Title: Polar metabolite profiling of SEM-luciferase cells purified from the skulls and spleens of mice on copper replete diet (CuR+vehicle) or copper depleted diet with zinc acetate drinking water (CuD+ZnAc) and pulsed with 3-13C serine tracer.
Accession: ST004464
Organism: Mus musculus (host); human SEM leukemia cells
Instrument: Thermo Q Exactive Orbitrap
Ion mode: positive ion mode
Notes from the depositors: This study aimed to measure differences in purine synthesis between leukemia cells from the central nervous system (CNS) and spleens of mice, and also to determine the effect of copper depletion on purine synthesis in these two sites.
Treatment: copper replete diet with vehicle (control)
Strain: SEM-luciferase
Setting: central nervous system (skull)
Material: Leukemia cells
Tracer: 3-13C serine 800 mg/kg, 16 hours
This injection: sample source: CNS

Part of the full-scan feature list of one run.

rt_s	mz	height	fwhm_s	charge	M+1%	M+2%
204	258.162	1.8e5	9	-	-	-
204	731.572	1.7e5	15	-	-	-
204	111.055	1.7e5	17	-	-	-
205	198.086	5.6e5	53	-	-	-
205	179.081	2.1e5	41	-	-	-
205	396.309	1.4e5	24	-	-	-
206	413.946	2.9e5	22	-	-	-
206	328.991	1.7e5	17	-	-	-
206	295.142	1.4e5	63	-	-	-
206	89.841	1.3e5	14	-	-	-
207	220.126	2.8e5	41	-	-	-
207	756.156	1.8e5	10	-	-	-
207	370.312	1.7e5	17	-	-	-
207	234.144	1.4e5	34	-	-	-
208	359.188	2.1e5	13	-	-	-
208	791.593	2.0e5	23	-	-	-
208	90.054	1.9e5	40	-	-	-
208	191.142	1.6e5	20	-	-	-
208	831.541	1.6e5	11	-	-	-
208	484.355	1.5e5	8	-	-	-
208	396.957	1.2e5	6	-	-	-
208	81.393	1.2e5	16	-	-	-
208	90.546	1.2e5	37	-	-	-
210	239.171	4.3e5	20	-	-	-
210	355.323	1.8e5	21	-	-	-
210	228.227	1.4e5	11	-	-	-
210	213.085	1.1e5	5	-	-	-
211	172.060	2.5e5	22	-	-	-
211	413.759	1.3e5	8	-	-	-
212	270.053	3.9e5	26	-	-	-
212	326.132	2.8e5	23	-	-	-
212	234.155	1.5e5	10	-	-	-
212	506.224	1.1e5	6	-	-	-
213	175.147	2.3e5	79	-	-	-
213	150.054	1.5e5	22	-	-	-
213	163.132	1.4e5	9	-	-	-
213	682.453	1.4e5	21	-	-	-
213	653.380	1.4e5	8	-	-	-
214	276.171	6.0e5	20	-	-	-
214	242.153	5.4e5	28	-	-	-
214	270.095	4.5e5	156	-	-	-
214	369.332	4.2e5	29	-	-	-
214	230.153	2.2e5	21	-	-	-
214	692.372	2.1e5	11	-	-	-
214	402.983	2.0e5	31	-	-	-
215	222.119	4.4e5	47	-	-	-
215	609.354	2.7e5	18	-	-	-
215	525.341	1.5e5	17	-	-	-
216	166.076	3.6e5	29	-	-	-
216	120.075	2.4e5	6	-	-	-
216	371.208	1.7e5	15	-	-	-
216	264.071	1.5e5	13	-	-	-
216	244.148	1.3e5	6	-	-	-
218	150.112	1.2e6	29	-	-	-
218	139.050	2.0e5	38	-	-	-
219	229.150	1.4e6	25	-	-	-
219	593.995	3.7e5	20	-	-	-
219	330.104	2.1e5	18	-	-	-
219	324.275	2.0e5	44	-	-	-
219	194.117	1.8e5	34	-	-	-
219	740.489	1.5e5	9	-	-	-
219	380.945	1.4e5	17	-	-	-
219	384.291	1.3e5	14	-	-	-
220	246.127	2.6e5	24	-	-	-
220	417.985	2.5e5	57	-	-	-
220	461.181	1.8e5	44	-	-	-
220	414.028	1.4e5	16	-	-	-
221	143.081	1.2e6	17	-	-	-
221	162.075	4.0e5	31	-	-	-
221	152.107	2.2e5	31	-	-	-
221	370.313	1.9e5	38	-	-	-
221	780.558	1.6e5	18	-	-	-
221	165.017	1.5e5	23	-	-	-
221	174.075	1.5e5	18	-	-	-
222	120.075	4.7e5	7	-	-	-
222	168.089	4.1e5	28	-	-	-
222	396.957	2.4e5	47	-	-	-
222	428.223	2.2e5	15	-	-	-
222	109.101	1.4e5	7	-	-	-
222	91.713	1.4e5	22	-	-	-
223	136.039	2.6e5	71	-	-	-
223	389.238	1.7e5	14	-	-	-
223	150.127	1.6e5	45	-	-	-
223	163.147	1.5e5	41	-	-	-
224	158.117	3.4e5	21	-	-	-
224	120.044	2.7e5	16	-	-	-
224	166.142	2.5e5	23	-	-	-
224	297.230	2.0e5	25	-	-	-
224	563.027	1.7e5	22	-	-	-
224	333.285	1.4e5	24	-	-	-
226	120.085	6.8e5	25	-	-	-
226	120.077	4.9e5	13	-	-	-
226	267.187	2.4e5	56	-	-	-
226	230.170	1.9e5	60	-	-	-
226	150.062	1.6e5	15	-	-	-
226	160.132	1.4e5	7	-	-	-
226	221.112	1.4e5	37	-	-	-
226	512.382	1.4e5	37	-	-	-
226	244.148	1.3e5	10	-	-	-
227	111.081	5.8e5	24	-	-	-
227	226.079	3.0e5	15	-	-	-
227	269.203	2.4e5	95	-	-	-
227	431.358	2.1e5	15	-	-	-
227	228.228	1.7e5	8	-	-	-
227	315.040	1.6e5	22	-	-	-
227	468.360	1.5e5	7	-	-	-
227	492.955	1.4e5	11	-	-	-
227	356.262	1.4e5	17	-	-	-
227	174.112	1.3e5	14	-	-	-
227	87.623	1.1e5	26	-	-	-
228	128.101	7.8e5	24	-	-	-
228	124.086	7.7e5	10	-	-	-
228	131.049	5.3e5	24	-	-	-
228	121.077	3.8e5	21	-	-	-
228	282.269	2.5e5	63	-	-	-
228	140.079	2.0e5	24	-	-	-
228	791.593	1.6e5	29	-	-	-
228	158.089	1.4e5	17	-	-	-
228	377.307	1.4e5	15	-	-	-
228	192.137	1.4e5	7	-	-	-
229	207.111	4.6e5	24	-	-	-
229	107.049	3.9e5	26	-	-	-
229	91.054	2.7e5	23	-	-	-
229	112.039	2.7e5	16	-	-	-
229	115.063	2.1e5	18	-	-	-
229	136.111	1.9e5	45	-	-	-
229	298.085	1.7e5	21	-	-	-
229	148.075	1.7e5	25	-	-	-
229	123.080	1.1e5	13	-	-	-
229	840.613	1.1e5	14	-	-	-
230	190.085	9.6e5	25	-	-	-
230	166.091	5.3e5	26	-	-	-
230	219.054	2.0e5	71	-	-	-
230	120.088	1.7e5	21	-	-	-
230	142.086	1.2e5	8	-	-	-
231	149.059	1.3e6	26	-	-	-
231	166.078	9.0e5	28	-	-	-
231	562.024	5.4e5	26	-	-	-
231	167.083	5.3e5	22	-	-	-
231	454.108	5.2e5	15	-	-	-
231	120.084	4.2e5	28	-	-	-
231	166.029	2.7e5	16	-	-	-
231	577.379	1.9e5	54	-	-	-
231	254.205	1.8e5	11	-	-	-
231	403.096	1.6e5	45	-	-	-
231	350.141	1.6e5	14	-	-	-
231	328.991	1.5e5	13	-	-	-
231	752.374	1.4e5	10	-	-	-
232	126.100	1.1e6	28	-	-	-
232	144.080	1.0e6	24	-	-	-
232	334.099	4.1e5	24	-	-	-
232	104.057	2.7e5	21	-	-	-
232	166.097	2.6e5	19	-	-	-
232	283.069	2.1e5	60	-	-	-
232	120.115	2.0e5	25	-	-	-
232	105.069	1.7e5	21	-	-	-
232	171.102	1.6e5	11	-	-	-
232	152.070	1.6e5	33	-	-	-
232	271.037	1.5e5	15	-	-	-
232	326.994	1.4e5	18	-	-	-
232	336.009	1.4e5	26	-	-	-
232	378.150	1.2e5	13	-	-	-
232	86.950	1.1e5	13	-	-	-
232	122.071	1.1e5	7	-	-	-
232	751.378	1.1e5	18	-	-	-
234	262.157	8.2e5	24	-	-	-
234	120.076	6.5e5	17	-	-	-
234	77.038	2.6e5	26	-	-	-
234	299.150	2.1e5	46	-	-	-
234	210.041	1.9e5	33	-	-	-
234	284.285	1.8e5	57	-	-	-
234	362.141	1.8e5	18	-	-	-
234	290.259	1.5e5	24	-	-	-
234	120.046	1.4e5	15	-	-	-
234	174.127	1.4e5	31	-	-	-
234	191.142	1.3e5	26	-	-	-
234	176.105	1.3e5	15	-	-	-
234	145.096	1.1e5	16	-	-	-
234	114.072	1.1e5	10	-	-	-
235	380.945	2.2e5	41	-	-	-
235	414.204	1.9e5	10	-	-	-
235	414.028	1.6e5	15	-	-	-
235	143.117	1.5e5	14	-	-	-
235	502.213	1.2e5	10	-	-	-
236	256.257	2.4e5	72	-	-	-
236	158.096	2.3e5	9	-	-	-
237	780.521	1.2e5	15	-	-	-
238	172.096	1.7e5	39	-	-	-
238	506.223	1.3e5	22	-	-	-
238	123.080	1.2e5	8	-	-	-
238	858.571	1.2e5	10	-	-	-
239	173.132	1.2e5	9	-	-	-
241	89.997	1.1e6	55	-	-	-
241	89.995	8.2e5	65	-	-	-
241	417.974	3.0e5	7	-	-	-
241	90.108	2.9e5	67	-	-	-
241	103.500	2.1e5	75	-	-	-
241	773.556	1.5e5	21	-	-	-
241	190.107	1.3e5	13	-	-	-
242	376.240	1.9e5	24	-	-	-
242	413.760	1.8e5	34	-	-	-
242	186.148	1.8e5	29	-	-	-
242	159.157	1.6e5	48	-	-	-
242	445.309	1.4e5	9	-	-	-
242	792.558	1.3e5	14	-	-	-
242	268.096	1.2e5	11	-	-	-
242	708.481	1.1e5	7	-	-	-
242	354.988	1.1e5	14	3	107	-
243	297.231	1.4e5	11	-	-	-
243	109.101	1.4e5	29	-	-	-
243	450.907	1.1e5	8	-	-	-
244	294.106	1.8e5	44	-	-	-
244	230.243	1.1e5	15	-	-	-
244	216.156	1.1e5	9	-	-	-
245	148.096	4.1e5	23	-	-	-
245	201.086	3.2e5	16	-	-	-
245	112.050	3.1e5	18	-	-	-
245	256.169	1.4e5	11	-	-	-
246	258.162	1.5e5	14	-	-	-
247	103.955	1.2e5	16	-	-	-
249	168.065	1.4e5	21	-	-	-
249	295.215	1.1e5	11	-	-	-
250	120.065	9.6e5	28	-	-	-
250	255.037	8.4e5	6	-	-	-
250	358.184	2.1e5	24	-	-	-
250	719.544	1.7e5	17	-	-	-
250	706.558	1.5e5	8	-	-	-
251	85.028	5.7e5	7	-	-	-
251	310.298	3.1e5	52	-	-	-
251	533.354	2.1e5	11	-	-	-
251	524.338	1.8e5	15	-	-	-
251	297.231	1.4e5	11	-	-	-
251	751.377	1.4e5	13	-	-	-
251	298.085	1.1e5	7	-	-	-
253	205.118	5.2e5	9	-	-	-
253	204.045	2.4e5	10	-	-	-
254	75.099	1.8e5	54	-	-	-
255	413.954	1.0e6	69	-	-	-
255	413.960	9.1e5	63	-	-	-
255	379.953	3.7e5	38	-	-	-
255	132.096	3.4e5	9	-	-	-
255	90.107	2.2e5	83	-	-	-
255	142.062	2.1e5	15	-	-	-
255	358.351	1.6e5	22	-	-	-
255	366.986	1.6e5	32	-	-	-
255	496.309	1.5e5	15	-	-	-
255	400.319	1.5e5	14	-	-	-
255	648.345	1.5e5	10	-	-	-
255	174.075	1.5e5	25	-	-	-
255	200.127	1.3e5	9	-	-	-
255	131.085	1.2e5	9	-	-	-
255	133.107	1.2e5	11	-	-	-
255	182.189	1.2e5	7	-	-	-
255	87.623	1.1e5	7	-	-	-
257	85.028	8.3e5	6	-	-	-
257	813.944	6.9e5	24	1	33	-
257	420.296	1.9e5	57	-	-	-
257	413.755	1.8e5	16	-	-	-
257	90.217	1.4e5	62	-	-	-
257	757.524	1.3e5	10	-	-	-
257	115.086	1.2e5	14	-	-	-
257	173.131	1.2e5	7	-	-	-
258	144.101	1.4e6	30	-	-	-
258	162.112	2.8e5	11	-	-	-
258	414.205	1.9e5	8	-	-	-
258	537.157	1.7e5	8	-	-	-
258	381.151	1.3e5	52	-	-	-
258	516.267	1.2e5	15	-	-	-
258	164.073	1.2e5	18	-	-	-
259	173.091	6.8e5	24	-	-	-
259	145.049	4.5e5	19	-	-	-
259	324.275	1.7e5	23	-	-	-
259	116.143	1.5e5	38	-	-	-
259	477.279	1.4e5	7	-	-	-
259	543.998	1.3e5	8	-	-	-
259	174.127	1.3e5	9	-	-	-
260	204.108	7.3e5	22	-	-	-
260	171.076	7.1e5	53	-	-	-
260	204.042	4.7e5	24	-	-	-
260	395.973	2.0e5	13	-	-	-
260	210.183	1.5e5	10	-	-	-
260	604.319	1.5e5	14	-	-	-
260	377.306	1.3e5	8	-	-	-
260	258.162	1.3e5	9	-	-	-
261	204.137	3.9e5	21	-	-	-
261	102.091	2.5e5	28	-	-	-
262	173.128	3.8e5	28	-	-	-
262	207.128	2.4e5	21	-	-	-
262	186.075	1.8e5	21	-	-	-
262	156.101	1.8e5	23	-	-	-
262	283.180	1.8e5	63	-	-	-
262	210.093	1.7e5	18	-	-	-
262	142.049	1.6e5	18	-	-	-
262	774.602	1.5e5	30	-	-	-
262	200.183	1.3e5	6	-	-	-
263	73.076	3.8e5	3	-	-	-
263	340.332	2.5e5	76	-	-	-
263	461.181	1.7e5	41	-	-	-
263	179.063	1.7e5	48	-	-	-
263	142.086	1.6e5	14	-	-	-
263	370.312	1.5e5	11	-	-	-
263	174.112	1.5e5	19	-	-	-
263	182.190	1.3e5	13	-	-	-
263	472.245	1.1e5	7	-	-	-
265	255.037	1.1e6	13	-	-	-
265	253.098	1.1e6	165	-	-	-
265	398.955	6.0e5	9	-	-	-
265	141.065	5.4e5	16	-	-	-
265	202.070	5.0e5	17	-	-	-
265	144.065	3.6e5	11	-	-	-
265	213.121	2.5e5	54	-	-	-
265	407.162	1.7e5	7	-	-	-
265	182.047	1.3e5	6	-	-	-
266	345.070	6.7e5	9	-	-	-
266	136.075	2.2e5	17	-	-	-
266	156.065	2.0e5	15	-	-	-
266	216.192	1.7e5	18	-	-	-
266	281.165	1.2e5	5	-	-	-
267	209.090	1.3e6	19	-	-	-
267	150.057	5.5e5	8	-	-	-
267	330.045	3.5e5	8	-	-	-
267	138.121	3.0e5	19	-	-	-
267	167.081	2.6e5	14	-	-	-
267	203.102	2.1e5	23	-	-	-
267	215.064	2.0e5	21	-	-	-
267	182.080	1.8e5	24	-	-	-
267	149.063	1.7e5	11	-	-	-
267	297.123	1.7e5	33	-	-	-
267	186.112	1.7e5	25	-	-	-
267	132.061	1.5e5	21	-	-	-
267	347.061	1.5e5	10	-	-	-
267	752.374	1.1e5	11	-	-	-
268	192.086	8.2e5	17	-	-	-
268	228.095	7.6e5	11	-	-	-
268	205.118	6.5e5	21	-	-	-
268	271.030	5.7e5	14	-	-	-
268	696.987	4.8e5	7	-	-	-
268	817.902	4.7e5	38	-	-	-
268	201.051	4.5e5	9	-	-	-
268	168.010	3.6e5	18	-	-	-
268	172.152	3.3e5	13	-	-	-
268	133.098	2.8e5	26	-	-	-
268	350.141	2.0e5	17	-	-	-
268	158.080	1.6e5	24	-	-	-
268	150.127	1.2e5	8	-	-	-
269	204.129	1.1e6	28	-	-	-
269	528.040	9.8e5	22	1	24	-
269	192.064	3.6e5	26	-	-	-
269	161.037	3.2e5	73	-	-	-
269	767.508	2.0e5	14	-	-	-
269	146.059	1.8e5	15	-	-	-
269	770.532	1.6e5	11	-	-	-
269	217.094	1.5e5	9	-	-	-
269	266.080	1.5e5	11	-	-	-
269	718.504	1.5e5	10	-	-	-
270	138.115	8.5e5	33	-	-	-
270	132.107	4.7e5	21	-	-	-
270	283.165	3.1e5	40	-	-	-
270	283.028	2.6e5	21	-	-	-
270	830.875	2.3e5	16	-	-	-
270	468.360	2.1e5	17	-	-	-
270	535.057	1.8e5	17	-	-	-
270	742.505	1.7e5	8	-	-	-
270	87.510	1.5e5	13	-	-	-
270	87.510	1.3e5	45	-	-	-
271	118.080	1.1e6	9	-	-	-
271	337.017	9.0e5	18	1	24	-
271	239.144	7.3e5	41	-	-	-
271	806.538	4.3e5	13	-	-	-
271	753.529	4.3e5	23	-	-	-
271	319.006	2.6e5	11	-	-	-
271	138.091	2.5e5	17	-	-	-
271	489.331	2.3e5	87	-	-	-
271	221.089	2.3e5	11	-	-	-
271	750.375	2.2e5	15	-	-	-
271	210.110	2.1e5	10	-	-	-
271	202.118	1.9e5	17	-	-	-
271	773.592	1.8e5	33	-	-	-
271	326.994	1.8e5	30	-	-	-
271	813.652	1.8e5	8	-	-	-
271	112.039	1.7e5	14	-	-	-
271	833.557	1.7e5	17	-	-	-
271	839.604	1.6e5	8	-	-	-
271	87.623	1.3e5	11	-	-	-
273	194.084	1.2e6	14	-	-	-
273	845.410	5.6e5	10	-	-	-
273	177.057	5.3e5	14	-	-	-
273	118.068	4.1e5	10	-	-	-
273	766.504	3.4e5	21	-	-	-
273	403.096	3.1e5	8	-	-	-
273	303.064	2.0e5	13	-	-	-
273	106.086	1.9e5	8	-	-	-
273	652.377	1.7e5	32	-	-	-
273	138.054	1.6e5	60	-	-	-
273	90.091	1.5e5	49	-	-	-
274	413.119	4.4e5	13	-	-	-
274	364.971	4.3e5	25	-	-	-
274	128.070	3.0e5	17	-	-	-
274	350.994	3.0e5	18	-	-	-
274	122.071	2.9e5	7	-	-	-
